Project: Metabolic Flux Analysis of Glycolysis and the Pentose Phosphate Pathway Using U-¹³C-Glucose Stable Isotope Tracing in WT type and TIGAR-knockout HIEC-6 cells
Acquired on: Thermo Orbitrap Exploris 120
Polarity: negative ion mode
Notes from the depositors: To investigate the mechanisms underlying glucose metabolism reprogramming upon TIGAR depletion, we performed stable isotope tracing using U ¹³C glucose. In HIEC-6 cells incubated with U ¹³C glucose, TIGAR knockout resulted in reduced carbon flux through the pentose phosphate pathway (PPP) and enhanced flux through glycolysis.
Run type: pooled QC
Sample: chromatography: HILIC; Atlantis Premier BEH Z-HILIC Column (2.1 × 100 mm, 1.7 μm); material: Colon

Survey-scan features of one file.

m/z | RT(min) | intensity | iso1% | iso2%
85.029 | 1.28 | 4.4e4 | - | -
126.905 | 1.28 | 4.2e4 | - | -
92.928 | 1.28 | 4.2e4 | - | -
141.924 | 1.28 | 1.3e5 | - | -
94.981 | 1.28 | 6.6e4 | - | -
134.047 | 1.29 | 1.6e5 | - | -
104.013 | 1.29 | 8.0e4 | - | -
98.025 | 1.30 | 5.1e4 | - | -
79.018 | 1.30 | 4.7e4 | - | -
143.071 | 1.31 | 1.4e5 | - | -
133.992 | 1.31 | 6.5e4 | - | -
128.018 | 1.31 | 4.5e4 | - | -
80.965 | 1.31 | 3.1e4 | - | -
89.024 | 1.32 | 1.1e5 | - | -
116.923 | 1.32 | 5.1e4 | - | -
96.009 | 1.32 | 3.5e4 | - | -
141.924 | 1.33 | 1.2e5 | - | -
117.021 | 1.33 | 1.1e5 | - | -
137.892 | 1.33 | 7.5e4 | - | -
135.895 | 1.34 | 2.2e5 | - | -
134.047 | 1.34 | 1.5e5 | - | -
119.947 | 1.34 | 6.9e4 | - | -
109.016 | 1.34 | 8.4e4 | - | -
104.013 | 1.34 | 8.3e4 | - | -
111.020 | 1.35 | 6.0e4 | - | -
88.040 | 1.35 | 5.8e4 | - | -
121.016 | 1.36 | 1.5e5 | - | -
84.991 | 1.36 | 1.5e5 | - | -
89.024 | 1.36 | 1.1e5 | - | -
128.035 | 1.36 | 7.5e4 | - | -
87.045 | 1.36 | 6.3e4 | - | -
108.032 | 1.36 | 5.4e4 | - | -
144.067 | 1.36 | 4.1e4 | 10 | -
159.066 | 1.36 | 2.4e4 | - | -
84.991 | 1.37 | 1.5e5 | - | -
104.013 | 1.37 | 9.2e4 | - | -
83.025 | 1.37 | 7.2e4 | - | -
114.949 | 1.37 | 8.4e4 | - | -
119.947 | 1.37 | 6.9e4 | - | -
80.917 | 1.37 | 5.2e4 | - | -
